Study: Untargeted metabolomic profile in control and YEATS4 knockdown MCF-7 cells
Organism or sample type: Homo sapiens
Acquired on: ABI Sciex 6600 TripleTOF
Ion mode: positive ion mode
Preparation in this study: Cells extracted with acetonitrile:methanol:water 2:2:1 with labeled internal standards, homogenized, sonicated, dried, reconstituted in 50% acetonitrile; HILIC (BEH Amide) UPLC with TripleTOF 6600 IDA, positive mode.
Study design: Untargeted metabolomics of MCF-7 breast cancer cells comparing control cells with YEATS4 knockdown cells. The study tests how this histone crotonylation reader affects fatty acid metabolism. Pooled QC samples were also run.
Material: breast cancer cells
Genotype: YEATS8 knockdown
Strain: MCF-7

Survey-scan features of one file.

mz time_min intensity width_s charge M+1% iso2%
462.201 7.31 3.3e3 3 - - -
583.172 7.32 9.3e3 4 1 25 13
547.270 7.32 5.4e3 3 1 25 -
605.154 7.32 2.1e3 4 - - -
553.159 7.32 2.0e3 3 - - -
390.213 7.32 1.9e3 4 - - -
442.060 7.32 1.6e3 11 1 28 -
692.400 7.32 1.5e3 5 - - -
386.062 7.33 5.8e3 8 1 13 -
418.221 7.33 4.4e3 4 - - -
735.938 7.33 2.8e3 12 2 75 -
219.012 7.33 1.8e3 7 - - -
273.047 7.33 1.7e3 8 - - -
404.229 7.33 1.6e3 7 - - -
245.066 7.35 3.4e3 16 - - -
576.320 7.35 2.3e3 5 1 32 -
546.284 7.35 2.1e3 3 - - -
939.505 7.35 1.9e3 5 - - -
273.645 7.35 1.5e3 3 - - -
98.978 7.36 5.8e3 13 - - -
372.238 7.38 2.9e3 11 1 29 -
400.245 7.39 7.9e3 8 - - -
294.171 7.39 2.6e3 8 2 32 -
419.204 7.39 2.4e3 3 - - -
484.272 7.39 2.3e3 4 - - -
82.054 7.39 1.8e3 16 - - -
116.074 7.39 1.8e3 15 - - -
471.311 7.40 4.5e3 8 1 23 -
1133.156 7.40 3.2e3 3 2 103 -
747.284 7.40 3.0e3 3 1 38 -
755.771 7.40 2.3e3 4 3 139 -
1043.619 7.40 2.1e3 8 2 97 -
993.267 7.40 1.9e3 3 1 34 -
236.159 7.42 1.0e4 8 2 27 -
619.330 7.42 8.3e3 3 1 28 -
771.296 7.42 5.1e3 4 1 34 -
250.102 7.42 4.6e3 10 - - -
497.135 7.42 3.8e3 4 2 40 -
749.316 7.42 3.5e3 4 1 35 -
1005.027 7.42 2.9e3 4 2 61 -
433.221 7.42 2.9e3 3 - - -
401.158 7.42 2.3e3 8 - - -
976.451 7.42 1.7e3 4 - - -
606.109 7.43 5.4e3 3 - - -
762.309 7.43 5.1e3 4 1 32 -
444.050 7.43 4.8e3 3 - - -
298.108 7.43 2.7e3 12 - - -
784.292 7.43 2.5e3 3 - - -
516.261 7.43 1.6e3 5 - - -
335.077 7.45 1.4e4 10 1 16 -
234.096 7.45 1.4e4 8 - - -
142.030 7.45 4.0e3 10 - - -
362.100 7.45 3.5e3 10 1 20 -
857.211 7.45 2.7e3 5 2 66 -
830.415 7.45 2.3e3 3 - - -
856.958 7.45 1.9e3 4 2 127 -
247.103 7.46 9.3e3 7 - - -
250.996 7.46 5.1e3 35 - - -
389.119 7.46 4.3e3 10 - - -
306.087 7.46 3.5e3 16 - - -
744.869 7.46 1.7e3 3 - - -
235.643 7.47 5.9e3 5 - - -
801.952 7.47 1.7e3 5 1 64 -
920.387 7.47 1.6e3 4 - - -
594.141 7.49 9.8e3 4 1 46 13
634.136 7.49 8.5e3 5 1 25 14
492.261 7.49 3.8e3 4 - - -
470.278 7.49 2.1e3 7 - - -
500.249 7.49 1.9e3 6 2 68 -
332.086 7.49 1.5e3 7 - - -
243.035 7.50 2.8e3 4 - - -
225.023 7.50 2.4e3 10 - - -
169.139 7.50 1.9e3 44 - - -
261.047 7.51 9.9e3 7 - - -
170.098 7.51 9.4e3 4 - - -
127.042 7.51 2.7e3 5 - - -
783.922 7.51 2.1e3 4 2 77 -
136.935 7.52 2.5e3 8 - - -
615.159 7.52 1.8e3 6 - - -
340.042 7.54 4.9e3 9 - - -
467.752 7.54 2.3e3 3 2 40 -
722.093 7.55 1.0e4 4 1 28 13
264.057 7.55 8.5e3 3 - - -
729.074 7.55 3.7e3 3 - - -
274.982 7.55 3.2e3 3 - - -
625.032 7.55 2.8e3 5 - - -
716.992 7.55 2.5e3 4 - - -
310.212 7.55 2.4e3 33 - - -
944.144 7.55 1.6e3 3 - - -
809.046 7.56 1.0e4 3 - - -
619.014 7.56 7.9e3 4 1 32 15
1178.160 7.56 7.0e3 3 1 47 -
286.098 7.56 6.2e3 4 - - -
826.072 7.56 4.5e3 3 - - -
1002.113 7.56 3.5e3 2 - - -
1199.077 7.56 2.2e3 3 - - -
1008.110 7.56 2.1e3 4 - - -
237.205 7.56 2.0e3 59 - - -
744.073 7.56 1.9e3 4 - - -
888.167 7.56 1.7e3 3 - - -
537.187 7.56 1.6e3 4 - - -
786.124 7.57 6.4e3 4 - - -
338.088 7.57 5.7e3 7 - - -
292.993 7.57 4.4e3 3 - - -
518.278 7.57 3.4e3 6 2 32 -
947.208 7.57 2.2e3 6 - - -
555.128 7.57 1.7e3 4 - - -
614.155 7.58 3.1e3 4 - - -
802.092 7.58 2.3e3 4 - - -
341.038 7.58 1.9e3 9 - - -
353.137 7.59 3.6e3 14 1 34 -
969.202 7.59 2.2e3 2 - - -
795.229 7.59 2.2e3 12 - - -
547.152 7.59 2.2e3 16 - - -
180.095 7.59 1.9e3 4 - - -
104.110 7.60 1.1e4 19 - - -
710.217 7.61 3.8e3 4 - - -
339.121 7.61 3.7e3 14 - - -
469.169 7.61 1.8e3 17 - - -
130.055 7.61 1.8e3 7 - - -
505.166 7.61 1.6e3 4 - - -
276.082 7.62 1.4e4 3 1 9 -
531.157 7.62 1.2e4 15 1 39 -
187.088 7.62 4.0e3 19 - - -
962.434 7.62 3.6e3 4 - - -
641.096 7.62 2.1e3 2 - - -
591.128 7.62 1.8e3 19 - - -
213.023 7.62 1.6e3 7 - - -
1032.507 7.62 1.6e3 4 - - -
335.074 7.63 5.5e3 9 - - -
240.060 7.63 3.2e3 3 - - -
126.007 7.63 2.7e3 7 - - -
633.107 7.63 1.7e3 10 - - -
166.068 7.64 1.5e4 19 1 10 -
266.073 7.64 3.0e3 16 - - -
71.074 7.64 2.0e3 12 - - -
301.164 7.64 1.6e3 12 - - -
245.068 7.64 1.6e3 9 - - -
189.165 7.64 1.6e3 8 - - -
550.226 7.65 1.5e4 10 1 24 -
282.052 7.65 8.3e3 16 - - -
395.088 7.65 3.8e3 3 - - -
536.186 7.65 2.7e3 12 - - -
71.075 7.65 2.6e3 17 - - -
565.168 7.65 2.2e3 7 - - -
464.256 7.65 1.9e3 2 - - -
183.522 7.66 1.5e4 26 - - -
389.137 7.66 1.4e4 9 1 17 -
80.975 7.66 5.6e3 22 - - -
592.190 7.66 3.1e3 5 1 22 -
911.985 7.66 3.0e3 3 2 106 -
400.162 7.66 2.1e3 7 - - -
449.106 7.66 2.1e3 12 - - -
417.996 7.66 1.6e3 6 - - -
391.298 7.66 1.6e3 9 - - -
509.098 7.66 1.5e3 11 - - -
320.011 7.67 5.8e3 12 - - -
606.135 7.67 4.6e3 2 - - -
366.035 7.67 4.5e3 11 - - -
767.228 7.67 3.5e3 4 - - -
329.018 7.67 2.5e3 4 - - -
789.208 7.67 2.4e3 4 - - -
120.105 7.67 1.9e3 26 - - -
389.134 7.68 1.1e4 7 1 21 -
332.573 7.68 3.2e3 7 2 38 -
451.163 7.68 1.8e3 15 - - -
321.019 7.68 1.5e3 4 - - -
582.228 7.68 1.5e3 6 - - -
1014.046 7.68 1.5e3 2 2 156 -
402.015 7.68 1.5e3 7 - - -
552.235 7.68 1.5e3 4 - - -
146.986 7.69 7.1e3 14 - - -
429.056 7.69 6.4e3 27 - - -
244.049 7.69 1.7e3 9 - - -
811.647 7.69 1.7e3 6 - - -
503.088 7.69 1.7e3 9 - - -
607.194 7.70 1.0e4 2 - - -
462.074 7.70 2.3e3 6 - - -
417.989 7.70 2.1e3 7 - - -
234.917 7.70 2.0e3 5 - - -
641.177 7.70 1.9e3 3 - - -
794.197 7.70 1.5e3 8 - - -
446.101 7.71 1.2e4 5 1 17 -
438.721 7.71 1.1e4 2 2 30 -
450.036 7.71 3.6e3 17 - - -
162.117 7.71 3.0e3 12 - - -
537.186 7.71 2.3e3 14 - - -
816.183 7.71 1.9e3 9 - - -
555.176 7.71 1.9e3 9 - - -
310.099 7.71 1.9e3 8 - - -
338.089 7.71 1.8e3 4 - - -
962.838 7.71 1.6e3 3 - - -
877.455 7.71 1.6e3 6 - - -
684.233 7.71 1.5e3 4 - - -
1074.555 7.72 7.4e3 3 2 70 -
629.180 7.72 3.3e3 4 - - -
1083.569 7.72 2.3e3 2 - - -
1035.972 7.72 1.9e3 3 - - -
610.209 7.72 1.7e3 37 - - -
611.127 7.73 6.3e3 7 - - -
487.117 7.73 2.4e3 11 - - -
515.970 7.73 1.5e3 6 - - -
98.073 7.73 1.5e3 4 - - -
222.037 7.74 7.5e3 15 - - -
708.287 7.74 4.3e3 4 - - -
665.146 7.74 4.2e3 26 - - -
286.096 7.74 3.6e3 3 1 28 -
716.392 7.74 2.2e3 6 - - -
843.463 7.74 2.2e3 2 - - -
87.102 7.74 1.8e3 22 - - -
264.060 7.75 7.8e3 11 - - -
645.159 7.75 4.2e3 4 - - -
406.161 7.75 3.7e3 2 - - -
1015.720 7.75 3.3e3 2 - - -
207.067 7.75 2.3e3 13 - - -
1016.150 7.75 2.2e3 2 - - -
430.056 7.75 1.6e3 16 - - -
588.098 7.75 1.6e3 14 - - -
654.210 7.76 7.7e3 4 1 49 20
422.052 7.76 4.5e3 16 - - -
325.057 7.76 3.7e3 7 - - -
284.044 7.76 3.1e3 14 - - -
247.105 7.76 2.8e3 9 - - -
234.914 7.76 2.1e3 5 - - -
603.114 7.76 2.0e3 4 - - -
841.451 7.76 1.9e3 4 2 54 -
1058.223 7.77 4.3e3 3 - - -
1058.835 7.77 2.9e3 3 - - -
680.870 7.77 1.9e3 5 - - -
353.141 7.77 1.7e3 12 - - -
689.240 7.78 3.0e3 4 - - -
1058.422 7.78 3.0e3 3 - - -
1058.627 7.78 2.6e3 4 - - -
158.956 7.78 2.2e3 14 - - -
973.259 7.78 1.7e3 9 - - -
184.927 7.78 1.6e3 6 - - -
1053.623 7.79 1.2e4 6 1 48 -
878.187 7.79 6.7e3 10 3 160 -
915.208 7.79 4.3e3 2 1 49 -
1058.025 7.79 2.5e3 4 - - -
582.191 7.79 2.3e3 6 - - -
1053.424 7.79 2.1e3 10 - - -
504.300 7.79 1.5e3 17 - - -
878.356 7.80 1.3e4 4 - - -
684.285 7.80 3.8e3 4 1 42 -
625.379 7.80 3.3e3 2 - - -
604.049 7.80 2.9e3 4 - - -
556.161 7.80 2.0e3 6 - - -
622.066 7.80 1.6e3 4 - - -
1054.227 7.82 1.2e4 6 - - -
1054.424 7.82 9.0e3 7 - - -
355.085 7.82 7.6e3 4 - - -
372.561 7.82 5.6e3 6 - - -
667.107 7.82 5.5e3 2 1 42 -
298.582 7.82 5.4e3 3 - - -
242.571 7.82 3.4e3 2 - - -
611.294 7.82 2.7e3 5 - - -
938.505 7.82 2.5e3 4 - - -
1038.568 7.82 1.7e3 3 - - -
130.053 7.83 1.4e4 4 1 8 -
651.139 7.83 1.0e4 6 1 38 20
308.597 7.83 1.0e4 3 - - -
669.105 7.83 9.3e3 4 1 47 62
326.068 7.83 9.1e3 4 - - -
1054.434 7.83 8.8e3 8 - - -
275.577 7.83 6.6e3 4 - - -
818.242 7.83 5.5e3 6 - - -
538.149 7.83 5.5e3 2 1 33 -
1057.701 7.83 5.2e3 3 - - -
1057.581 7.83 4.6e3 5 - - -
1057.822 7.83 4.5e3 3 - - -
601.803 7.83 4.4e3 2 - - -
550.150 7.83 3.7e3 14 1 46 -
409.102 7.83 3.6e3 2 - - -
595.173 7.83 2.3e3 7 - - -
250.105 7.83 2.0e3 13 - - -
676.101 7.83 1.9e3 5 - - -
673.109 7.83 1.7e3 5 - - -
1076.287 7.83 1.6e3 2 - - -
543.991 7.84 6.5e3 2 3 77 -
878.855 7.84 4.7e3 6 - - -
577.671 7.84 4.3e3 3 3 93 -
1054.829 7.84 3.1e3 9 - - -
565.160 7.84 2.5e3 15 1 48 -
688.089 7.84 2.5e3 4 - - -
815.479 7.84 2.3e3 3 - - -
404.038 7.84 2.3e3 5 - - -
834.209 7.84 2.0e3 7 1 59 -
866.004 7.84 1.9e3 2 2 90 -
995.186 7.84 1.8e3 2 - - -
622.056 7.84 1.5e3 7 - - -
1001.527 7.84 1.5e3 3 - - -
820.247 7.84 1.5e3 4 - - -
647.173 7.85 3.5e3 5 - - -
645.154 7.85 3.2e3 6 - - -
749.113 7.85 2.8e3 5 1 42 -
1040.238 7.85 2.8e3 4 - - -
766.093 7.86 3.4e3 6 - - -
568.158 7.86 3.3e3 7 - - -
879.032 7.86 2.8e3 2 - - -
395.102 7.86 1.7e3 9 - - -
327.024 7.86 1.6e3 4 - - -
784.429 7.86 1.5e3 11 - - -
601.359 7.87 1.0e4 12 - - -
208.178 7.87 3.5e3 11 - - -
915.216 7.87 3.1e3 3 - - -
712.123 7.87 1.8e3 7 - - -
608.115 7.87 1.7e3 10 - - -
849.473 7.88 1.3e4 3 - - -
955.405 7.88 1.1e4 3 2 157 -
1092.034 7.88 8.8e3 3 - - -
849.806 7.88 5.7e3 3 - - -
1094.359 7.88 4.3e3 4 - - -
1094.756 7.88 3.6e3 3 - - -
1094.571 7.88 3.2e3 4 - - -
536.188 7.88 2.7e3 9 - - -
1092.170 7.89 1.1e4 2 - - -
1091.749 7.89 7.2e3 3 - - -
628.377 7.89 6.5e3 3 2 87 -
955.283 7.89 6.3e3 3 - - -
1092.466 7.89 5.3e3 3 - - -
956.160 7.89 4.8e3 3 - - -
808.901 7.89 4.3e3 3 - - -
879.024 7.89 3.8e3 3 - - -
1094.159 7.89 3.7e3 3 - - -
624.679 7.89 3.6e3 4 - - -
140.006 7.89 3.3e3 102 - - -
567.192 7.89 2.9e3 3 - - -
400.161 7.89 1.6e3 8 - - -
956.032 7.90 1.5e4 3 - - -
394.104 7.90 1.2e4 7 - - -
537.121 7.90 8.5e3 8 - - -
602.362 7.90 4.4e3 9 - - -
936.513 7.90 3.4e3 4 - - -
993.032 7.90 3.3e3 3 2 108 -
1074.241 7.90 3.2e3 9 - - -
1095.467 7.90 2.6e3 4 - - -
562.335 7.90 2.1e3 3 - - -
548.109 7.90 1.9e3 9 - - -
874.307 7.91 8.2e3 3 2 68 -
258.119 7.91 7.9e3 35 - - -
1157.411 7.91 7.3e3 3 1 64 23
529.999 7.91 3.9e3 4 - - -
1135.431 7.91 2.1e3 2 - - -
225.078 7.91 2.0e3 7 - - -
990.390 7.91 1.7e3 3 - - -
941.397 7.92 9.1e3 2 - - -
1075.888 7.92 5.4e3 3 - - -
1075.598 7.92 3.3e3 2 - - -
157.087 7.92 1.8e3 6 - - -
563.853 7.92 1.8e3 2 - - -
599.324 7.92 1.7e3 5 - - -
899.982 7.92 1.6e3 2 - - -
941.517 7.93 8.6e3 3 - - -
837.017 7.93 3.8e3 2 - - -
698.415 7.93 3.7e3 9 - - -
1076.013 7.93 3.3e3 2 - - -
310.102 7.93 2.8e3 4 - - -
958.474 7.93 2.7e3 4 - - -
234.915 7.93 2.0e3 20 - - -
959.463 7.93 1.8e3 3 - - -
327.021 7.93 1.8e3 13 - - -
657.148 7.93 1.6e3 13 - - -
1063.558 7.93 1.6e3 3 - - -
405.028 7.94 4.0e3 11 - - -
310.215 7.94 2.3e3 13 - - -
404.043 7.94 2.0e3 12 - - -
320.009 7.94 2.0e3 16 - - -
1102.499 7.94 1.7e3 5 1 49 -
637.840 7.95 1.5e4 3 1 24 -
896.486 7.95 9.0e3 3 3 95 -
808.464 7.95 5.0e3 2 - - -
878.526 7.95 3.5e3 3 - - -
134.030 7.95 3.2e3 20 - - -
450.036 7.95 2.8e3 8 - - -
977.406 7.95 2.2e3 3 - - -
1063.148 7.95 2.0e3 2 - - -
808.131 7.96 1.2e4 3 - - -
1059.723 7.96 9.5e3 3 - - -
824.448 7.96 9.1e3 2 - - -
824.559 7.96 8.4e3 3 - - -
927.007 7.96 8.1e3 3 1 38 -
824.342 7.96 7.8e3 3 - - -
1059.579 7.96 7.3e3 3 - - -
1073.235 7.96 5.2e3 9 - - -
930.013 7.96 5.1e3 3 - - -
1060.005 7.96 5.0e3 3 - - -
1062.858 7.96 3.5e3 3 - - -
225.215 7.96 3.4e3 104 - - -
920.384 7.96 3.3e3 3 - - -
189.142 7.96 3.2e3 5 - - -
606.350 7.96 2.5e3 3 - - -
118.924 7.96 1.5e3 25 - - -
526.687 7.97 1.1e4 2 - - -
180.094 7.97 4.7e3 2 - - -
83.012 7.97 3.5e3 21 - - -
345.091 7.97 3.3e3 16 - - -
992.408 7.97 3.2e3 4 1 44 -
929.881 7.97 2.8e3 2 - - -
866.272 7.97 2.4e3 2 - - -
